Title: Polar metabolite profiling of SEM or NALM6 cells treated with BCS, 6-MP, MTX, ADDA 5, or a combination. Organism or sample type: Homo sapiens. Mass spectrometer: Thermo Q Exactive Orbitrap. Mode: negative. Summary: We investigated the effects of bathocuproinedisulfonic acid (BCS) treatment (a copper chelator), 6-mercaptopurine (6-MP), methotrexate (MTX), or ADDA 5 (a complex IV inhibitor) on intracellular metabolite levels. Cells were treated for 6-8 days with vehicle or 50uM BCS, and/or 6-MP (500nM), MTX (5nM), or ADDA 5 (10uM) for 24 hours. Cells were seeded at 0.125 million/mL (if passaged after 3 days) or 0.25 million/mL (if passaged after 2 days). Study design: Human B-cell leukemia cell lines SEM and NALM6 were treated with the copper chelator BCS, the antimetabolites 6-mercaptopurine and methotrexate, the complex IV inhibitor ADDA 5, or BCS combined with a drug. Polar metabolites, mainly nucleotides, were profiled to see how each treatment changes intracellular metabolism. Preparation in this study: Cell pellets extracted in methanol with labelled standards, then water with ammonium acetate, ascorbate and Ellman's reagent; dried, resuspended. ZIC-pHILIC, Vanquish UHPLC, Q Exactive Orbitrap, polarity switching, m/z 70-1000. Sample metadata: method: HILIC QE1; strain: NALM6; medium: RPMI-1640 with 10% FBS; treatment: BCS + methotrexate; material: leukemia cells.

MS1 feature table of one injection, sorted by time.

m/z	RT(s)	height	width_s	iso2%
244.008	282	1.1e6	6	-
345.002	282	9.6e5	5	-
85.004	285	1.8e6	24	-
108.022	285	1.6e6	13	-
88.988	287	1.3e6	6	-
301.011	289	5.5e6	4	-
228.979	289	5.3e6	3	-
277.975	289	5.3e6	3	-
277.995	289	4.0e6	6	-
436.046	289	4.0e6	5	-
155.976	289	3.8e6	5	-
164.989	289	3.8e6	11	-
234.970	289	3.7e6	3	-
185.969	289	3.6e6	8	-
98.743	289	3.5e6	8	-
154.985	289	3.5e6	5	-
260.969	289	3.4e6	3	-
134.007	289	3.3e6	8	-
228.997	289	3.2e6	3	-
333.043	289	2.9e6	6	-
225.997	289	2.8e6	4	-
164.018	289	2.6e6	6	-
321.985	289	2.4e6	7	-
126.986	289	2.3e6	13	-
398.956	289	2.1e6	6	-
290.991	289	1.9e6	7	-
382.965	289	1.7e6	6	-
259.964	289	1.6e6	4	-
256.975	289	1.4e6	3	-
413.083	289	1.4e6	7	-
241.974	289	1.3e6	3	-
378.971	289	1.3e6	10	-
237.977	289	7.6e5	4	-
242.005	289	6.4e5	3	-
278.984	290	2.6e6	6	-
350.009	290	1.4e6	6	-
154.996	290	2.3e6	8	-
139.023	290	2.0e6	11	-
366.971	290	1.7e6	11	-
183.995	290	1.1e6	10	-
364.991	292	4.7e6	6	-
365.975	292	1.7e6	3	-
115.004	292	1.4e6	22	-
243.990	292	1.4e6	6	-
230.995	292	1.1e6	7	-
137.105	295	4.8e6	14	-
272.003	295	4.4e6	3	-
233.030	295	4.0e6	8	-
257.964	295	2.5e6	3	-
367.006	295	1.9e6	5	-
274.001	295	1.9e6	11	-
94.981	295	1.9e6	8	-
336.021	295	1.7e6	5	-
99.009	295	1.5e6	8	-
382.965	295	1.4e6	5	-
197.977	295	1.4e6	5	-
436.046	295	1.4e6	6	-
258.008	295	1.3e6	3	-
258.004	295	1.2e6	3	-
192.030	295	1.2e6	5	-
183.000	295	1.2e6	8	-
184.979	295	8.8e5	24	-
395.015	295	8.5e5	3	-
85.030	295	7.9e5	6	-
151.994	295	7.7e5	5	-
256.975	295	7.7e5	4	-
321.001	295	7.6e5	8	-
382.985	295	7.1e5	14	-
172.958	295	7.1e5	5	-
263.997	295	7.0e5	4	-
230.009	295	6.8e5	3	-
259.018	295	6.4e5	4	-
232.986	295	6.1e5	3	-
136.004	295	5.7e5	8	-
263.972	295	5.2e5	6	-
133.014	295	5.1e5	6	-
151.051	295	4.7e5	21	-
291.975	295	4.6e5	3	-
184.961	295	4.6e5	5	-
443.095	295	4.6e5	10	-
198.986	295	4.5e5	6	-
141.019	295	4.3e5	6	-
353.975	295	4.3e5	6	-
134.047	295	4.1e5	8	-
125.024	295	4.0e5	14	-
231.051	295	3.7e5	16	-
108.004	295	3.6e5	6	-
163.051	295	3.5e5	24	-
96.009	295	3.2e5	6	-
256.237	295	3.2e5	6	-
426.938	298	5.4e6	3	14
426.955	298	4.3e6	3	-
277.961	298	2.8e6	3	-
460.961	298	2.4e6	4	-
380.987	298	1.9e6	5	-
365.975	298	1.4e6	4	-
398.957	298	8.9e5	5	-
307.000	298	6.9e5	8	-
306.971	298	5.0e5	4	-
346.047	298	3.9e5	10	-
